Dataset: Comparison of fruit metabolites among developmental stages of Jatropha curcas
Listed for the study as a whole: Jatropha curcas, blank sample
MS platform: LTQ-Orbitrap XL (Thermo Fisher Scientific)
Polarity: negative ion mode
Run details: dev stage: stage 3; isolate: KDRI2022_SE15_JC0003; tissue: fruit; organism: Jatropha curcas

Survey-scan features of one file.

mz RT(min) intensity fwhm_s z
133.050 9.63 1.1e6 7 -
179.056 9.66 9.5e6 17 -
203.019 9.66 2.1e6 7 -
111.009 9.69 3.6e6 5 1
191.019 9.72 4.9e7 10 1
383.046 9.72 4.9e6 8 1
1021.344 9.72 1.0e6 12 1
162.953 9.92 9.3e5 26 -
348.101 10.18 6.5e6 165 -
568.070 10.18 1.1e6 164 -
179.056 10.30 1.0e7 41 -
220.959 10.30 4.0e6 316 -
528.164 10.30 1.4e6 109 -
264.967 10.30 9.8e5 164 -
399.024 10.30 8.7e5 108 -
162.953 10.39 1.1e6 86 -
697.210 10.53 1.1e6 162 -
611.143 10.62 2.0e6 14 1
179.056 11.12 1.0e7 39 -
349.105 11.24 9.9e5 164 1
394.107 11.30 1.4e6 164 -
207.059 11.30 1.2e6 162 -
875.324 11.33 9.8e5 165 -
161.045 11.47 2.2e6 55 -
160.956 11.47 1.7e6 167 -
592.170 11.62 2.8e6 9 1
289.067 11.65 7.4e6 9 1
243.062 11.65 3.6e6 9 1
463.030 11.65 1.2e6 9 1
279.038 11.65 9.4e5 11 1
147.030 11.74 8.3e5 12 1
117.019 11.77 3.2e6 7 -
117.019 11.80 4.6e6 7 1
466.127 11.86 8.3e5 12 1
179.056 12.06 9.8e6 38 -
218.962 12.09 6.3e6 316 1
162.953 12.09 9.6e5 37 -
331.066 12.21 2.4e6 11 -
515.160 12.21 8.5e5 9 1
161.045 12.30 4.3e6 28 1
493.118 12.30 1.8e6 7 1
162.953 12.30 9.9e5 21 -
115.004 12.33 1.9e6 12 1
464.112 12.33 9.5e5 12 1
573.075 12.36 1.2e6 7 1
312.094 12.39 3.8e6 9 1
680.175 12.53 4.4e6 10 1
551.035 12.53 1.8e6 31 -
493.119 12.58 8.4e5 11 1
331.066 12.61 6.7e7 26 1
995.213 12.72 1.2e7 16 1
1327.287 12.72 2.8e6 13 2
333.070 12.72 1.2e6 22 1
663.140 12.74 1.2e8 17 1
1493.322 12.74 2.1e6 13 2
179.056 12.82 6.0e6 5 -
680.175 12.85 3.6e6 12 1
553.032 12.85 1.3e6 11 -
367.043 12.88 1.2e6 31 -
394.062 12.88 9.7e5 33 1
160.956 13.02 1.6e6 19 -
875.324 13.02 8.6e5 85 -
264.967 13.08 8.2e5 85 -
161.045 13.10 2.6e6 45 -
295.103 13.13 8.2e5 9 1
325.113 13.22 1.4e6 9 1
179.056 13.25 9.1e6 12 -
663.140 13.25 1.3e6 14 1
169.014 13.30 1.3e6 16 -
179.056 13.36 1.0e7 16 -
161.045 13.39 2.5e6 17 -
244.986 13.42 5.8e6 16 1
490.979 13.42 5.3e6 16 1
411.023 13.42 1.3e6 16 -
245.488 13.42 8.0e5 14 2
218.962 13.51 5.9e6 86 1
394.107 13.51 1.2e6 81 -
348.101 13.54 5.8e6 83 -
207.059 13.60 1.2e6 80 -
528.164 13.65 9.7e5 75 -
349.105 13.65 8.8e5 83 -
161.045 13.68 3.0e6 21 -
331.066 13.77 1.3e7 10 1
680.175 13.77 1.5e6 10 1
663.139 13.80 9.7e5 9 1
493.118 13.83 1.7e6 9 1
179.056 13.92 1.2e7 44 -
207.051 13.92 4.0e6 82 -
101.024 13.97 1.0e6 12 -
568.070 14.00 1.1e6 80 1
697.210 14.00 1.0e6 78 1
323.134 14.06 8.8e5 7 -
243.050 14.15 1.2e7 10 1
587.123 14.15 6.3e6 8 1
487.108 14.15 5.5e6 7 1
169.014 14.15 4.3e6 7 -
592.159 14.15 2.3e6 10 1
423.113 14.15 1.0e6 10 1
343.066 14.18 1.4e7 10 1
687.140 14.18 1.6e6 8 1
692.175 14.18 1.3e6 10 1
179.056 14.20 8.6e6 12 -
413.071 14.20 4.4e6 8 1
513.087 14.23 1.4e6 8 1
169.014 14.29 5.5e7 10 1
339.035 14.29 1.2e7 8 1
518.122 14.29 4.7e6 11 1
388.983 14.32 9.9e5 15 1
125.024 14.34 5.9e6 11 1
581.044 14.37 1.4e6 8 1
411.023 14.42 6.2e7 10 1
241.002 14.42 2.1e6 10 1
823.053 14.42 1.8e6 6 1
868.111 14.42 9.7e5 8 1
161.045 14.59 3.2e6 51 -
487.108 14.62 5.0e6 9 1
207.059 14.76 1.3e6 232 1
160.956 14.79 1.8e6 244 -
162.953 14.79 1.1e6 244 -
875.324 14.79 9.6e5 239 1
348.101 14.82 5.8e6 241 1
220.959 14.82 3.6e6 246 -
697.210 14.82 1.2e6 227 1
568.070 14.82 1.2e6 227 -
179.056 14.85 1.2e7 23 -
394.107 14.85 1.1e6 238 -
528.164 14.85 1.1e6 156 1
831.087 15.00 1.7e6 14 1
218.103 15.09 7.1e6 7 1
567.211 15.09 1.1e6 11 1
437.213 15.09 8.8e5 7 1
331.066 15.23 1.7e7 10 1
680.175 15.23 2.3e6 9 1
169.014 15.23 2.2e6 9 1
663.139 15.23 2.1e6 7 1
377.071 15.23 2.0e6 7 1
367.043 15.23 1.2e6 9 1
551.035 15.23 9.7e5 9 1
483.076 15.26 1.5e6 9 1
797.176 15.29 1.1e6 10 1
179.056 15.38 1.3e7 7 -
161.045 15.44 3.4e6 86 -
207.051 15.46 4.2e6 243 -
759.197 15.46 3.1e6 11 1
131.035 15.46 2.4e6 14 -
831.088 15.58 1.7e6 12 1
817.072 15.64 1.6e6 109 -
483.077 15.67 1.3e6 9 1
153.019 15.82 1.1e6 9 1
351.071 15.82 1.0e6 9 1
759.197 15.91 1.6e6 11 1
101.024 15.96 1.2e6 130 -
315.071 15.96 1.0e6 9 1
179.056 16.05 1.2e7 38 -
299.076 16.23 1.1e6 7 1
483.076 16.37 2.3e7 12 1
832.185 16.37 1.0e6 12 1
331.066 16.40 2.9e6 12 1
967.160 16.40 8.3e5 8 1
179.056 16.55 1.1e7 14 -
206.045 16.60 8.1e5 9 -
353.087 16.69 4.9e6 9 1
459.208 16.78 8.3e5 7 1
483.077 16.87 1.5e6 12 1
799.061 16.93 2.1e6 108 1
651.181 17.04 8.5e5 9 2
497.129 17.07 5.5e6 9 1
451.123 17.07 3.4e6 9 1
1011.254 17.07 1.7e6 9 1
597.144 17.10 1.6e7 12 1
198.077 17.10 1.2e6 8 1
395.155 17.16 8.8e5 9 1
179.056 17.19 1.1e7 38 -
949.187 17.21 8.7e5 10 1
645.129 17.27 1.4e6 8 1
483.077 17.30 2.9e7 8 1
967.161 17.30 1.4e6 7 1
832.186 17.30 1.3e6 8 1
519.053 17.30 1.2e6 8 1
627.566 17.41 2.0e6 19 2
577.133 17.44 2.5e6 7 1
987.093 17.44 1.5e6 11 1
329.087 17.44 1.0e6 9 1
618.560 17.53 5.9e6 11 2
1256.139 17.53 3.7e6 11 1
723.191 17.56 2.3e6 9 1
425.165 17.56 1.1e6 9 1
769.197 17.56 8.2e5 9 1
179.056 17.62 1.1e7 20 -
323.134 17.68 4.7e6 9 1
985.077 17.74 1.9e6 25 1
807.088 17.77 1.0e6 11 1
492.035 17.77 8.5e5 21 2
143.035 17.77 8.3e5 184 -
161.045 17.80 3.3e6 77 -
465.103 17.80 1.8e6 9 1
293.123 17.97 1.9e6 9 1
649.066 18.00 2.0e6 12 1
631.056 18.03 8.9e5 12 1
179.056 18.09 1.2e7 32 -
635.087 18.09 1.4e6 9 1
723.191 18.21 2.1e6 10 1
581.149 18.24 1.5e7 14 1
179.056 18.24 1.2e7 10 -
869.249 18.26 4.1e6 9 1
161.045 18.26 3.2e6 9 -
1125.088 18.26 2.3e6 9 1
915.254 18.26 8.7e5 10 1
436.087 18.35 3.3e6 7 1
1151.068 18.35 1.9e6 10 1
575.030 18.35 1.8e6 10 2
463.181 18.35 1.1e6 9 1
325.092 18.35 9.1e5 9 1
371.098 18.35 8.4e5 9 1
465.103 18.41 1.9e6 13 1
191.056 18.41 9.6e5 7 1
865.197 18.41 8.8e5 8 1
919.249 18.41 8.0e5 10 1
337.092 18.46 5.1e7 12 1
675.191 18.46 3.3e7 8 1
163.040 18.46 6.3e6 10 1
987.166 18.46 1.6e6 10 1
803.202 18.46 1.2e6 10 1
686.201 18.49 2.1e6 12 1
517.155 18.49 1.7e6 14 1
649.067 18.52 4.2e6 19 1
179.056 18.63 1.2e7 45 -
161.045 18.63 3.1e6 11 -
218.962 18.72 4.4e6 49 -
207.059 18.72 1.0e6 48 -
633.072 18.75 1.9e6 9 1
391.124 18.75 8.2e5 9 1
161.045 18.78 3.1e6 11 -
1165.083 18.84 1.7e6 16 1
582.038 18.84 8.4e5 16 2
573.032 18.87 9.5e5 15 2
579.134 18.93 9.7e6 12 1
869.213 18.98 9.0e5 7 1
509.040 18.98 8.7e5 8 1
289.071 19.01 7.3e6 10 1
335.076 19.01 6.7e6 8 1
1109.093 19.01 5.9e6 10 1
638.180 19.01 1.7e6 8 1
579.149 19.01 1.6e6 7 1
554.043 19.01 1.5e6 10 2
325.092 19.04 1.1e6 9 1
161.045 19.07 2.7e6 62 -
367.103 19.12 6.6e6 8 1
481.134 19.15 2.2e7 8 1
435.129 19.15 1.4e7 8 1
871.265 19.15 4.9e6 8 1
803.239 19.15 3.5e6 7 1
784.238 19.15 2.5e6 8 1
655.098 19.15 1.7e6 8 1
471.105 19.15 1.4e6 10 1
965.052 19.21 1.5e6 8 1
635.088 19.26 1.8e7 8 1
1269.120 19.29 1.1e6 8 2
951.072 19.37 1.1e8 15 1
1427.112 19.37 1.0e7 10 2
987.049 19.37 9.9e5 17 1
951.574 19.40 7.5e6 12 1
475.033 19.43 6.3e6 17 2
179.056 19.45 7.7e6 12 -
1030.083 19.53 2.5e6 10 2
959.070 19.53 2.1e6 11 2
1109.093 19.56 3.0e7 11 1
967.067 19.56 1.9e7 11 1
554.043 19.56 6.8e6 18 2
483.030 19.56 3.6e6 11 2
1109.596 19.56 1.9e6 8 1
1038.080 19.56 1.9e6 10 2
967.568 19.56 9.1e5 8 1
1039.589 19.67 8.2e5 19 1
1127.104 19.70 6.2e6 13 1
563.048 19.70 1.5e6 15 2
179.056 19.72 9.7e6 15 -
183.030 19.78 8.0e6 5 -
635.088 19.78 1.8e6 10 1
532.138 19.86 2.4e6 11 1
183.030 19.88 3.2e7 9 1
563.139 19.88 1.7e7 9 1
367.066 19.88 2.1e6 9 1
1133.094 19.96 1.5e6 10 1
603.134 19.99 2.3e7 10 1
475.032 20.10 5.3e6 21 2
466.027 20.10 2.7e6 27 -
484.038 20.10 1.8e6 21 1
987.093 20.10 9.4e5 24 1
933.061 20.13 1.5e6 25 1
969.082 20.16 2.0e7 23 1
179.056 20.19 9.7e6 24 -
161.045 20.19 2.7e6 25 -
466.529 20.19 1.1e6 27 2
484.539 20.19 8.2e5 21 1
562.040 20.34 8.8e6 13 2
1125.089 20.34 7.6e6 13 1
553.035 20.34 6.8e6 13 2
1107.077 20.34 2.9e6 11 1
831.088 20.38 1.4e6 13 1
585.043 20.38 1.3e6 13 2
773.083 20.44 1.7e6 17 1
179.056 20.46 1.0e7 12 -
439.181 20.49 2.9e6 8 1
447.092 20.52 2.9e7 10 1
895.192 20.52 7.2e6 7 1
1103.083 20.55 1.1e7 19 1
563.049 20.57 1.7e6 10 2
161.045 20.60 2.7e6 20 -
551.038 20.63 2.4e6 20 2
207.059 20.66 1.1e6 12 1
179.056 20.69 1.0e7 11 -
348.102 20.69 4.2e6 66 1
1165.084 20.81 9.1e6 13 1
1165.585 20.81 8.1e5 9 1
582.038 20.84 2.4e6 13 2
489.103 20.84 1.5e6 9 1
573.033 20.84 1.5e6 13 2
447.092 20.90 1.0e7 9 1
493.098 20.90 6.2e6 11 1
969.085 20.90 1.9e6 7 1
895.192 20.90 1.2e6 7 1
796.201 20.90 1.1e6 11 1
484.038 20.90 1.0e6 11 2
439.181 20.96 2.2e6 9 1
1066.075 20.96 9.0e5 18 2
831.088 20.99 1.1e6 9 1
483.030 21.02 8.5e6 34 2
465.019 21.02 4.1e6 34 2
474.025 21.05 6.7e6 36 2
967.569 21.08 3.2e6 23 1
965.088 21.14 1.0e6 9 1
787.098 21.20 9.9e6 11 1
967.067 21.29 4.2e7 39 1
958.565 21.29 1.3e6 32 2
970.076 21.29 1.1e6 36 1
949.559 21.29 8.6e5 34 -
931.046 21.35 4.3e6 34 1
1433.094 21.35 1.6e6 30 2
1424.089 21.35 1.1e6 29 2
949.056 21.38 2.0e7 36 1
969.073 21.38 5.4e6 38 -
958.063 21.38 1.3e6 34 1
489.103 21.44 3.6e6 9 1
535.108 21.44 1.2e6 11 1
582.038 21.53 1.0e6 15 2
1165.084 21.56 3.5e6 13 1
476.040 21.62 1.8e6 9 2
839.335 21.71 1.1e6 9 1
179.056 21.80 1.2e7 26 -
593.149 21.86 4.9e6 9 1
160.956 21.86 1.4e6 56 -
903.330 21.86 9.0e5 9 1
567.207 21.89 1.7e6 8 1
587.139 21.91 1.1e7 8 1
617.150 21.94 1.4e6 10 1
685.103 21.96 2.1e6 8 2
469.051 21.99 2.6e7 10 2
939.109 21.99 2.0e7 10 1
179.056 21.99 9.0e6 8 -
939.611 21.99 1.9e6 8 1
169.014 21.99 1.7e6 13 1
643.605 21.99 9.1e5 10 2
935.078 22.04 1.1e6 16 1
467.035 22.07 7.6e6 10 2
476.040 22.07 2.8e6 11 2
953.088 22.13 3.1e7 18 1
431.097 22.18 2.6e7 10 1
863.202 22.18 9.8e5 6 1
981.083 22.29 1.3e6 13 1
101.024 22.37 1.2e6 223 -
453.197 22.40 1.7e6 7 1
179.056 22.43 1.2e7 16 -
161.045 22.43 3.1e6 9 -
543.040 22.43 1.3e6 28 2
552.045 22.43 8.4e5 26 2
447.092 22.49 1.3e6 9 1
161.045 22.55 2.9e6 12 -
570.056 22.61 2.9e6 9 2
160.956 22.64 1.8e6 25 -
113.024 22.64 1.1e6 198 -
477.102 22.73 1.2e6 9 1
603.097 22.73 8.2e5 9 1
379.030 22.85 9.1e5 11 1
161.045 22.91 3.2e6 23 -
160.956 22.91 1.8e6 16 -
545.056 22.91 1.6e6 14 2
1105.098 22.99 1.1e6 21 1
300.998 23.08 1.0e7 16 1
603.003 23.08 5.1e6 10 1
565.191 23.14 9.6e5 9 1
433.113 23.17 8.9e5 12 1
623.160 23.20 6.9e6 9 1
577.154 23.20 4.1e6 9 1
161.045 23.20 3.2e6 10 -
449.108 23.20 1.5e6 9 1
879.160 23.20 1.3e6 9 1
495.113 23.20 9.6e5 9 1
179.056 23.25 1.3e7 12 -
160.956 23.31 1.9e6 30 -
